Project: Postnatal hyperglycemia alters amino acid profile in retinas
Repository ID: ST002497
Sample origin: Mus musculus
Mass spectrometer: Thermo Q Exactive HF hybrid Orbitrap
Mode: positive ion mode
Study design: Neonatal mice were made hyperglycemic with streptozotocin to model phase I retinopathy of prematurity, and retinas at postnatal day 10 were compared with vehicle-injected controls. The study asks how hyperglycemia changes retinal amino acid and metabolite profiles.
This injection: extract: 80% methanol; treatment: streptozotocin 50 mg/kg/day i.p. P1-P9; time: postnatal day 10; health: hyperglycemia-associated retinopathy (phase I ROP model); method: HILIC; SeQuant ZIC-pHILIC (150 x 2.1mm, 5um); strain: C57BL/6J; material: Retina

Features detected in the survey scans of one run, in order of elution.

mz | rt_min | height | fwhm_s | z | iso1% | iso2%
147.0222 | 10.05 | 1.1e5 | 15 | - | - | -
104.0907 | 10.05 | 9.0e4 | 5 | - | - | -
212.1520 | 10.05 | 3.6e4 | 5 | - | - | -
148.0344 | 10.05 | 3.4e4 | 14 | - | - | -
248.1126 | 10.08 | 1.5e5 | 13 | 1 | 8 | -
82.9456 | 10.08 | 7.1e4 | 25 | - | - | -
80.9485 | 10.10 | 2.4e5 | 26 | - | - | -
204.0977 | 10.10 | 2.4e5 | 20 | 1 | 8 | -
114.0917 | 10.10 | 2.1e5 | 55 | - | - | -
124.0871 | 10.10 | 1.8e5 | 62 | - | - | -
190.0821 | 10.10 | 1.1e5 | 13 | - | - | -
338.3412 | 10.10 | 1.1e5 | 55 | - | - | -
104.0516 | 10.10 | 1.1e5 | 10 | - | - | -
206.0480 | 10.10 | 8.2e4 | 11 | - | - | -
112.0509 | 10.10 | 7.7e4 | 57 | - | - | -
349.1173 | 10.10 | 5.7e4 | 29 | - | - | -
212.0383 | 10.10 | 5.1e4 | 13 | - | - | -
163.0713 | 10.12 | 8.9e4 | 20 | - | - | -
104.0901 | 10.12 | 8.9e4 | 21 | - | - | -
275.1346 | 10.14 | 2.2e5 | 22 | 1 | 11 | -
185.0532 | 10.14 | 6.4e4 | 21 | - | - | -
429.2078 | 10.14 | 6.3e4 | 15 | 1 | 26 | -
330.1292 | 10.14 | 4.5e4 | 13 | - | - | -
173.1033 | 10.14 | 4.2e4 | 49 | - | - | -
249.0901 | 10.14 | 3.4e4 | 14 | - | - | -
169.1335 | 10.17 | 7.7e4 | 21 | - | - | -
212.1503 | 10.17 | 5.8e4 | 11 | - | - | -
337.1601 | 10.17 | 5.0e4 | 11 | - | - | -
314.0843 | 10.19 | 2.6e5 | 13 | 1 | 11 | -
292.1023 | 10.19 | 2.0e5 | 13 | 1 | 13 | -
230.1133 | 10.19 | 1.5e5 | 14 | 1 | 9 | -
204.0865 | 10.19 | 1.3e5 | 22 | 1 | 8 | -
401.1766 | 10.19 | 8.5e4 | 14 | 1 | 15 | -
366.1393 | 10.19 | 4.0e4 | 14 | - | - | -
272.1335 | 10.19 | 3.1e4 | 14 | - | - | -
384.1498 | 10.22 | 3.6e5 | 14 | 1 | 15 | -
713.0671 | 10.22 | 9.5e4 | 11 | - | - | -
715.0645 | 10.22 | 7.8e4 | 11 | - | - | -
711.0704 | 10.22 | 7.6e4 | 11 | - | - | -
222.0970 | 10.22 | 7.4e4 | 13 | - | - | -
178.0708 | 10.22 | 7.1e4 | 14 | - | - | -
225.0714 | 10.22 | 6.6e4 | 32 | - | - | -
447.2198 | 10.22 | 4.8e4 | 21 | - | - | -
198.0103 | 10.22 | 4.4e4 | 19 | - | - | -
709.0735 | 10.22 | 3.8e4 | 10 | - | - | -
138.0550 | 10.22 | 3.7e4 | 15 | - | - | -
265.1027 | 10.22 | 3.5e4 | 10 | - | - | -
244.0483 | 10.22 | 3.5e4 | 14 | - | - | -
87.0447 | 10.24 | 1.6e5 | 15 | - | - | -
176.0777 | 10.24 | 1.2e5 | 11 | - | - | -
184.0732 | 10.24 | 8.8e4 | 15 | - | - | -
230.0955 | 10.24 | 7.0e4 | 23 | - | - | -
717.0617 | 10.24 | 4.3e4 | 11 | - | - | -
214.0987 | 10.24 | 3.5e4 | 36 | - | - | -
159.0512 | 10.27 | 3.6e5 | 13 | - | - | -
183.0862 | 10.27 | 3.1e5 | 14 | 1 | 4 | -
265.0849 | 10.27 | 1.2e5 | 17 | 1 | 11 | -
210.0606 | 10.27 | 1.2e5 | 38 | - | - | -
200.1126 | 10.27 | 6.0e4 | 12 | - | - | -
260.9734 | 10.27 | 4.3e4 | 18 | - | - | -
129.0547 | 10.27 | 3.8e4 | 15 | - | - | -
165.0756 | 10.27 | 3.1e4 | 18 | - | - | -
192.0500 | 10.29 | 2.3e5 | 57 | - | - | -
309.0415 | 10.29 | 3.5e4 | 16 | - | - | -
181.0330 | 10.31 | 3.1e5 | 15 | 1 | 3 | -
310.1128 | 10.31 | 2.5e5 | 16 | 1 | 10 | -
203.0149 | 10.31 | 2.0e5 | 21 | - | - | -
185.1647 | 10.31 | 9.0e4 | 28 | - | - | -
238.9915 | 10.31 | 8.5e4 | 19 | - | - | -
118.0631 | 10.31 | 7.1e4 | 12 | - | - | -
170.0422 | 10.31 | 6.6e4 | 12 | - | - | -
212.0389 | 10.31 | 5.5e4 | 11 | - | - | -
90.0400 | 10.33 | 1.6e5 | 7 | - | - | -
332.0948 | 10.33 | 1.5e5 | 15 | 1 | 12 | -
127.0156 | 10.33 | 9.2e4 | 14 | - | - | -
98.9847 | 10.36 | 1.5e5 | 14 | - | - | -
90.0705 | 10.36 | 1.1e5 | 12 | - | - | -
312.1161 | 10.36 | 9.8e4 | 18 | - | - | -
188.0664 | 10.36 | 6.6e4 | 14 | - | - | -
329.0229 | 10.36 | 5.3e4 | 12 | - | - | -
441.1552 | 10.36 | 3.4e4 | 19 | - | - | -
283.1009 | 10.36 | 3.1e4 | 28 | - | - | -
140.0106 | 10.38 | 4.4e4 | 17 | - | - | -
91.0525 | 10.38 | 3.6e4 | 14 | - | - | -
258.0638 | 10.38 | 3.5e4 | 34 | - | - | -
192.0240 | 10.38 | 3.5e4 | 15 | - | - | -
117.0662 | 10.38 | 3.5e4 | 24 | - | - | -
176.1279 | 10.40 | 1.7e5 | 12 | 1 | 7 | -
170.9792 | 10.40 | 8.9e4 | 12 | - | - | -
283.0411 | 10.40 | 3.4e4 | 25 | - | - | -
212.1753 | 10.42 | 2.8e5 | 40 | 1 | 12 | -
188.1027 | 10.42 | 2.4e5 | 15 | - | - | -
233.1064 | 10.42 | 1.6e5 | 15 | - | - | -
193.0816 | 10.42 | 5.3e4 | 22 | - | - | -
237.1133 | 10.42 | 5.2e4 | 17 | - | - | -
226.9743 | 10.42 | 4.0e4 | 12 | - | - | -
92.0375 | 10.44 | 2.9e5 | 73 | - | - | -
90.0712 | 10.44 | 1.4e5 | 12 | - | - | -
104.0508 | 10.44 | 7.4e4 | 6 | - | - | -
666.1326 | 10.44 | 7.2e4 | 16 | - | - | -
286.1393 | 10.44 | 6.6e4 | 27 | - | - | -
333.5693 | 10.44 | 3.8e4 | 18 | - | - | -
315.1580 | 10.47 | 1.3e5 | 16 | 1 | 12 | -
174.1291 | 10.47 | 1.1e5 | 16 | - | - | -
212.1506 | 10.47 | 4.6e4 | 20 | - | - | -
235.0798 | 10.47 | 4.2e4 | 22 | - | - | -
247.1397 | 10.49 | 2.1e5 | 15 | 1 | 10 | -
126.0527 | 10.49 | 8.2e4 | 13 | - | - | -
346.1241 | 10.49 | 6.6e4 | 16 | - | - | -
121.0686 | 10.49 | 4.4e4 | 11 | - | - | -
207.1337 | 10.49 | 3.4e4 | 10 | - | - | -
128.9536 | 10.52 | 1.7e5 | 13 | - | - | -
105.0680 | 10.52 | 7.6e4 | 16 | - | - | -
368.1060 | 10.52 | 4.5e4 | 13 | - | - | -
224.1126 | 10.52 | 3.5e4 | 21 | - | - | -
213.0843 | 10.54 | 9.7e4 | 10 | - | - | -
104.0512 | 10.54 | 7.8e4 | 9 | - | - | -
175.0843 | 10.56 | 1.1e5 | 17 | - | - | -
208.0635 | 10.56 | 6.1e4 | 17 | - | - | -
192.0974 | 10.56 | 5.6e4 | 14 | - | - | -
219.0471 | 10.56 | 5.2e4 | 14 | - | - | -
236.1492 | 10.56 | 4.4e4 | 20 | - | - | -
212.0376 | 10.56 | 3.8e4 | 11 | - | - | -
414.0158 | 10.56 | 3.3e4 | 9 | - | - | -
260.1713 | 10.59 | 3.1e5 | 16 | 1 | 10 | -
104.0517 | 10.59 | 2.2e5 | 10 | - | - | -
392.0337 | 10.59 | 2.1e5 | 13 | 1 | 12 | -
183.0432 | 10.59 | 1.7e5 | 21 | - | - | -
174.0461 | 10.59 | 1.3e5 | 14 | - | - | -
205.1180 | 10.59 | 7.3e4 | 13 | - | - | -
194.0843 | 10.59 | 6.6e4 | 53 | - | - | -
143.0814 | 10.59 | 6.2e4 | 14 | - | - | -
306.0613 | 10.59 | 5.9e4 | 14 | - | - | -
276.1074 | 10.59 | 5.5e4 | 54 | - | - | -
212.0396 | 10.59 | 4.9e4 | 13 | - | - | -
242.0742 | 10.59 | 4.7e4 | 13 | - | - | -
130.0976 | 10.59 | 4.6e4 | 16 | - | - | -
279.0470 | 10.59 | 4.0e4 | 17 | - | - | -
145.0970 | 10.59 | 3.9e4 | 10 | - | - | -
338.1819 | 10.59 | 3.4e4 | 14 | - | - | -
206.0478 | 10.61 | 1.7e5 | 15 | - | - | -
448.0294 | 10.61 | 1.0e5 | 12 | - | - | -
401.2140 | 10.61 | 9.4e4 | 14 | - | - | -
223.0810 | 10.61 | 6.4e4 | 14 | - | - | -
210.0550 | 10.61 | 5.4e4 | 11 | - | - | -
274.1867 | 10.61 | 4.6e4 | 13 | - | - | -
257.1526 | 10.61 | 4.1e4 | 28 | - | - | -
162.9843 | 10.61 | 3.9e4 | 16 | - | - | -
76.0400 | 10.61 | 3.9e4 | 93 | - | - | -
427.0433 | 10.61 | 3.8e4 | 9 | - | - | -
372.2238 | 10.61 | 3.7e4 | 10 | - | - | -
177.0690 | 10.61 | 3.4e4 | 6 | - | - | -
329.0047 | 10.61 | 3.1e4 | 49 | - | - | -
170.1650 | 10.64 | 2.7e5 | 29 | 1 | 9 | -
150.0581 | 10.64 | 7.6e4 | 10 | - | - | -
308.0905 | 10.64 | 6.3e4 | 12 | - | - | -
164.0292 | 10.64 | 3.5e4 | 9 | - | - | -
335.0941 | 10.64 | 3.4e4 | 9 | - | - | -
955.8191 | 10.64 | 3.3e4 | 11 | - | - | -
284.0794 | 10.66 | 3.1e5 | 13 | 1 | 8 | -
717.1153 | 10.66 | 2.2e5 | 14 | 1 | 23 | -
768.1221 | 10.66 | 1.3e5 | 15 | 1 | 22 | -
220.1288 | 10.66 | 1.0e5 | 7 | - | - | -
251.1232 | 10.66 | 7.6e4 | 9 | - | - | -
755.1002 | 10.66 | 7.6e4 | 7 | - | - | -
220.0924 | 10.66 | 6.3e4 | 13 | - | - | -
198.0968 | 10.66 | 5.6e4 | 7 | - | - | -
266.1229 | 10.66 | 4.5e4 | 20 | - | - | -
196.0713 | 10.66 | 4.1e4 | 4 | - | - | -
210.0967 | 10.66 | 3.5e4 | 9 | - | - | -
170.0574 | 10.68 | 3.9e5 | 9 | - | - | -
157.0797 | 10.68 | 3.0e5 | 6 | - | - | -
328.1134 | 10.68 | 2.3e5 | 12 | - | - | -
161.0919 | 10.68 | 1.1e5 | 12 | - | - | -
146.0811 | 10.68 | 6.7e4 | 9 | - | - | -
236.1125 | 10.68 | 4.6e4 | 54 | - | - | -
320.2428 | 10.68 | 3.9e4 | 57 | - | - | -
347.9534 | 10.71 | 2.2e5 | 15 | - | - | -
336.0867 | 10.71 | 2.0e5 | 10 | - | - | -
895.7107 | 10.71 | 9.8e4 | 9 | - | - | -
219.1335 | 10.71 | 6.5e4 | 9 | - | - | -
276.1913 | 10.74 | 3.9e5 | 12 | - | - | -
133.0688 | 10.74 | 3.2e5 | 9 | - | - | -
252.1438 | 10.74 | 2.4e5 | 70 | - | - | -
107.0657 | 10.74 | 1.6e5 | 10 | - | - | -
348.1899 | 10.74 | 1.2e5 | 16 | - | - | -
120.0892 | 10.76 | 2.0e5 | 10 | - | - | -
124.9998 | 10.76 | 1.5e5 | 6 | - | - | -
362.0831 | 10.79 | 3.6e5 | 21 | - | - | -
259.1067 | 10.79 | 3.2e5 | 21 | - | - | -
184.0730 | 10.81 | 3.5e5 | 14 | - | - | -
257.8832 | 10.81 | 1.5e5 | 14 | - | - | -
287.1456 | 10.87 | 2.2e5 | 18 | - | - | -
147.1208 | 10.89 | 2.5e5 | 14 | - | - | -
78.2676 | 10.89 | 1.4e5 | 17 | - | - | -
263.2214 | 10.91 | 3.8e5 | 16 | - | - | -
343.1642 | 10.91 | 3.4e5 | 26 | - | - | -
651.3176 | 10.91 | 3.0e5 | 9 | - | - | -
90.0400 | 10.91 | 2.5e5 | 11 | - | - | -
136.0481 | 10.94 | 3.7e5 | 15 | - | - | -
72.0559 | 10.94 | 3.7e5 | 27 | - | - | -
88.3571 | 10.94 | 1.7e5 | 11 | - | - | -
115.4039 | 10.94 | 1.6e5 | 27 | - | - | -
904.7857 | 10.97 | 3.0e5 | 16 | - | - | -
186.9367 | 10.97 | 2.4e5 | 24 | - | - | -
198.0429 | 10.97 | 2.3e5 | 12 | - | - | -
279.2537 | 10.97 | 2.2e5 | 21 | - | - | -
904.7687 | 10.99 | 2.6e5 | 24 | - | - | -
279.2504 | 10.99 | 2.3e5 | 28 | - | - | -
100.5299 | 10.99 | 1.9e5 | 19 | - | - | -
78.2671 | 10.99 | 1.8e5 | 24 | - | - | -
69.8126 | 10.99 | 1.6e5 | 25 | - | - | -
353.4300 | 11.02 | 2.4e5 | 21 | - | - | -
235.0246 | 11.02 | 1.1e5 | 13 | - | - | -
90.0712 | 11.04 | 2.2e5 | 21 | - | - | -
88.3563 | 11.04 | 1.8e5 | 24 | - | - | -
128.6515 | 11.04 | 1.7e5 | 13 | - | - | -
132.1682 | 11.07 | 3.3e5 | 22 | - | - | -
628.3182 | 11.07 | 2.6e5 | 25 | - | - | -
87.0559 | 11.07 | 1.8e5 | 30 | - | - | -
131.9396 | 11.09 | 3.7e5 | 28 | - | - | -
132.0279 | 11.09 | 3.2e5 | 23 | - | - | -
226.1925 | 11.09 | 2.0e5 | 30 | - | - | -
102.1282 | 11.09 | 1.5e5 | 29 | - | - | -
461.6241 | 11.12 | 2.2e5 | 18 | - | - | -
100.5300 | 11.12 | 1.3e5 | 12 | - | - | -
90.0400 | 11.14 | 3.4e5 | 16 | - | - | -
131.6609 | 11.14 | 2.6e5 | 9 | - | - | -
90.0918 | 11.16 | 3.2e5 | 13 | - | - | -
90.0707 | 11.16 | 2.7e5 | 28 | - | - | -
773.0769 | 11.16 | 1.8e5 | 11 | - | - | -
257.0912 | 11.16 | 1.2e5 | 6 | - | - | -
111.0250 | 11.19 | 1.8e5 | 19 | - | - | -
174.0871 | 11.21 | 2.9e5 | 37 | - | - | -
156.0410 | 11.21 | 2.1e5 | 12 | - | - | -
157.0735 | 11.21 | 1.9e5 | 21 | - | - | -
118.0794 | 11.24 | 2.6e5 | 13 | - | - | -
156.1119 | 11.26 | 2.2e5 | 13 | - | - | -
552.0836 | 11.26 | 1.7e5 | 9 | - | - | -
164.0843 | 11.26 | 1.6e5 | 7 | - | - | -
427.0683 | 11.26 | 1.4e5 | 10 | - | - | -
382.0375 | 11.26 | 1.3e5 | 16 | - | - | -
111.0749 | 11.26 | 1.2e5 | 23 | - | - | -
84.0643 | 11.26 | 1.1e5 | 22 | - | - | -
536.0878 | 11.26 | 1.1e5 | 6 | - | - | -
100.1125 | 11.26 | 8.0e4 | 8 | - | - | -
146.9804 | 11.29 | 3.5e5 | 29 | - | - | -
251.1071 | 11.29 | 2.4e5 | 15 | - | - | -
127.0727 | 11.29 | 1.3e5 | 29 | - | - | -
473.1196 | 11.29 | 9.5e4 | 9 | - | - | -
111.0267 | 11.33 | 3.8e5 | 13 | - | - | -
147.0114 | 11.33 | 3.5e5 | 9 | - | - | -
125.9705 | 11.33 | 2.4e5 | 11 | - | - | -
151.0532 | 11.33 | 2.1e5 | 16 | - | - | -
109.9642 | 11.33 | 1.7e5 | 11 | - | - | -
129.9959 | 11.33 | 1.7e5 | 22 | - | - | -
156.0419 | 11.33 | 1.5e5 | 13 | - | - | -
147.0517 | 11.33 | 1.5e5 | 20 | - | - | -
110.0899 | 11.33 | 1.5e5 | 13 | - | - | -
219.0972 | 11.33 | 1.2e5 | 12 | - | - | -
129.9426 | 11.33 | 9.8e4 | 20 | - | - | -
112.0396 | 11.33 | 9.5e4 | 20 | - | - | -
100.5291 | 11.33 | 8.8e4 | 22 | - | - | -
130.0312 | 11.33 | 7.5e4 | 11 | - | - | -
751.0951 | 11.36 | 4.0e5 | 11 | - | - | -
252.0353 | 11.36 | 3.9e5 | 13 | - | - | -
469.0761 | 11.36 | 3.9e5 | 13 | - | - | -
643.1071 | 11.36 | 3.3e5 | 13 | - | - | -
860.1158 | 11.36 | 3.0e5 | 11 | - | - | -
594.0905 | 11.36 | 2.4e5 | 11 | - | - | -
683.1350 | 11.36 | 1.8e5 | 12 | - | - | -
367.1496 | 11.36 | 1.8e5 | 17 | - | - | -
985.1296 | 11.36 | 1.5e5 | 11 | - | - | -
358.1637 | 11.36 | 1.5e5 | 23 | - | - | -
362.0515 | 11.36 | 1.4e5 | 9 | - | - | -
127.9917 | 11.36 | 1.4e5 | 17 | - | - | -
187.0379 | 11.36 | 1.3e5 | 22 | - | - | -
146.5866 | 11.36 | 1.1e5 | 15 | - | - | -
186.9355 | 11.36 | 9.3e4 | 31 | - | - | -
236.0409 | 11.36 | 8.9e4 | 11 | - | - | -
433.1055 | 11.39 | 3.7e5 | 17 | - | - | -
250.9655 | 11.39 | 2.7e5 | 15 | - | - | -
251.1093 | 11.39 | 2.5e5 | 9 | - | - | -
398.0330 | 11.39 | 2.4e5 | 19 | - | - | -
523.0478 | 11.39 | 2.1e5 | 14 | - | - | -
395.0734 | 11.39 | 1.6e5 | 15 | - | - | -
295.0261 | 11.39 | 1.6e5 | 14 | - | - | -
273.0180 | 11.39 | 1.5e5 | 14 | - | - | -
124.0872 | 11.39 | 1.4e5 | 31 | - | - | -
768.1221 | 11.39 | 1.4e5 | 11 | - | - | -
862.1110 | 11.39 | 1.3e5 | 11 | - | - | -
143.0793 | 11.39 | 1.3e5 | 14 | - | - | -
143.0176 | 11.39 | 1.2e5 | 18 | - | - | -
128.0440 | 11.39 | 1.2e5 | 21 | - | - | -
171.1166 | 11.39 | 1.0e5 | 18 | - | - | -
167.0873 | 11.39 | 9.9e4 | 10 | - | - | -
893.1342 | 11.39 | 9.2e4 | 11 | - | - | -
126.0404 | 11.39 | 8.7e4 | 15 | - | - | -
80.9644 | 11.39 | 7.1e4 | 11 | - | - | -
130.1302 | 11.42 | 4.0e5 | 17 | - | - | -
772.1500 | 11.42 | 2.7e5 | 12 | - | - | -
631.1401 | 11.42 | 1.7e5 | 14 | - | - | -
146.9522 | 11.42 | 1.6e5 | 16 | - | - | -
904.7710 | 11.42 | 1.4e5 | 32 | - | - | -
85.0420 | 11.42 | 1.3e5 | 15 | - | - | -
558.1203 | 11.42 | 9.9e4 | 11 | - | - | -
171.0359 | 11.42 | 9.8e4 | 16 | - | - | -
84.0028 | 11.42 | 8.5e4 | 18 | - | - | -
111.0557 | 11.42 | 7.2e4 | 13 | - | - | -
84.0313 | 11.45 | 4.0e5 | 13 | - | - | -
191.0659 | 11.45 | 3.1e5 | 20 | - | - | -
126.0735 | 11.45 | 2.6e5 | 15 | - | - | -
543.1748 | 11.45 | 2.1e5 | 13 | - | - | -
146.5841 | 11.45 | 1.8e5 | 23 | - | - | -
150.0836 | 11.45 | 1.6e5 | 18 | - | - | -
897.1635 | 11.45 | 1.5e5 | 20 | - | - | -
147.5705 | 11.45 | 1.4e5 | 20 | - | - | -
628.3085 | 11.45 | 1.3e5 | 16 | - | - | -
144.0460 | 11.45 | 8.2e4 | 15 | - | - | -
129.6411 | 11.45 | 6.5e4 | 16 | - | - | -
130.1309 | 11.48 | 3.0e5 | 13 | - | - | -
147.2917 | 11.48 | 2.5e5 | 12 | - | - | -
147.2048 | 11.48 | 2.5e5 | 20 | - | - | -
125.9712 | 11.48 | 2.2e5 | 13 | - | - | -
146.8604 | 11.48 | 2.2e5 | 16 | - | - | -
129.9966 | 11.48 | 2.1e5 | 17 | - | - | -
147.1040 | 11.48 | 1.8e5 | 10 | - | - | -
222.8047 | 11.48 | 1.8e5 | 24 | - | - | -
419.0870 | 11.48 | 8.8e4 | 9 | - | - | -
147.5677 | 11.50 | 1.2e5 | 18 | - | - | -
115.4034 | 11.50 | 8.0e4 | 36 | - | - | -
364.2686 | 11.50 | 6.1e4 | 12 | - | - | -
169.0581 | 11.52 | 3.6e5 | 19 | - | - | -
190.1182 | 11.52 | 9.3e4 | 6 | - | - | -
523.1042 | 11.54 | 3.3e5 | 13 | - | - | -
85.0290 | 11.54 | 1.8e5 | 17 | - | - | -
648.1188 | 11.54 | 1.7e5 | 12 | - | - | -
398.0892 | 11.54 | 1.1e5 | 8 | - | - | -
384.1145 | 11.57 | 2.6e5 | 12 | - | - | -
361.1823 | 11.57 | 1.7e5 | 15 | - | - | -
258.0750 | 11.57 | 1.3e5 | 13 | - | - | -
525.0997 | 11.57 | 6.1e4 | 10 | - | - | -
129.9688 | 11.59 | 1.7e5 | 6 | - | - | -
88.0762 | 11.59 | 7.4e4 | 18 | - | - | -
131.0339 | 11.62 | 1.3e5 | 13 | - | - | -
330.1419 | 11.62 | 1.1e5 | 11 | - | - | -
230.1397 | 11.62 | 8.8e4 | 32 | - | - | -
107.0658 | 11.62 | 5.3e4 | 6 | - | - | -
149.0573 | 11.64 | 3.7e5 | 14 | - | - | -
315.1423 | 11.64 | 2.1e5 | 18 | - | - | -
136.0636 | 11.64 | 1.9e5 | 9 | - | - | -
87.0559 | 11.64 | 1.7e5 | 11 | - | - | -
176.1447 | 11.64 | 1.4e5 | 13 | - | - | -
434.1024 | 11.64 | 1.2e5 | 11 | - | - | -
559.1166 | 11.64 | 1.2e5 | 8 | - | - | -
288.1186 | 11.64 | 9.9e4 | 11 | - | - | -
295.1130 | 11.67 | 1.4e5 | 9 | - | - | -
456.0841 | 11.67 | 1.4e5 | 8 | - | - | -
89.0554 | 11.67 | 1.3e5 | 13 | - | - | -
100.1126 | 11.67 | 1.1e5 | 11 | - | - | -
435.1278 | 11.67 | 1.1e5 | 8 | - | - | -
140.0106 | 11.70 | 2.4e5 | 30 | - | - | -
156.0417 | 11.70 | 1.8e5 | 23 | - | - | -
177.0998 | 11.70 | 1.3e5 | 14 | - | - | -
184.7615 | 11.70 | 1.2e5 | 22 | - | - | -
229.0849 | 11.70 | 8.9e4 | 16 | - | - | -
100.5294 | 11.70 | 8.1e4 | 18 | - | - | -
155.0426 | 11.70 | 8.0e4 | 13 | - | - | -
88.3559 | 11.70 | 6.4e4 | 18 | - | - | -
104.1072 | 11.73 | 3.4e5 | 15 | - | - | -
184.2530 | 11.73 | 2.5e5 | 14 | - | - | -
339.1078 | 11.73 | 2.0e5 | 14 | - | - | -
184.2115 | 11.73 | 2.0e5 | 12 | - | - | -
367.0110 | 11.73 | 1.8e5 | 14 | - | - | -
359.1683 | 11.73 | 1.7e5 | 10 | - | - | -
331.1260 | 11.73 | 1.4e5 | 11 | - | - | -
461.6141 | 11.73 | 1.3e5 | 29 | - | - | -
279.2478 | 11.73 | 1.2e5 | 14 | - | - | -
184.1317 | 11.73 | 1.2e5 | 11 | - | - | -
183.3886 | 11.73 | 1.1e5 | 20 | - | - | -
130.0975 | 11.73 | 1.0e5 | 20 | - | - | -
184.1283 | 11.73 | 1.0e5 | 11 | - | - | -
89.0489 | 11.73 | 9.9e4 | 20 | - | - | -
79.0423 | 11.73 | 9.4e4 | 15 | - | - | -
644.1541 | 11.73 | 7.3e4 | 20 | - | - | -
166.0263 | 11.75 | 2.8e5 | 18 | - | - | -
183.3844 | 11.75 | 2.7e5 | 12 | - | - | -
353.1080 | 11.75 | 2.3e5 | 12 | - | - | -
367.2648 | 11.75 | 2.3e5 | 11 | - | - | -
184.7654 | 11.75 | 2.3e5 | 15 | - | - | -
514.1356 | 11.75 | 1.3e5 | 12 | - | - | -
892.2801 | 11.75 | 1.1e5 | 15 | - | - | -
132.1044 | 11.75 | 1.1e5 | 30 | - | - | -
339.1426 | 11.75 | 1.0e5 | 15 | - | - | -
103.7782 | 11.75 | 9.1e4 | 14 | - | - | -
492.1537 | 11.75 | 8.8e4 | 11 | - | - | -
104.0128 | 11.78 | 4.0e5 | 11 | - | - | -
82.0658 | 11.78 | 3.8e5 | 15 | - | - | -
104.1285 | 11.78 | 3.8e5 | 12 | - | - | -
185.1213 | 11.78 | 3.2e5 | 15 | - | - | -
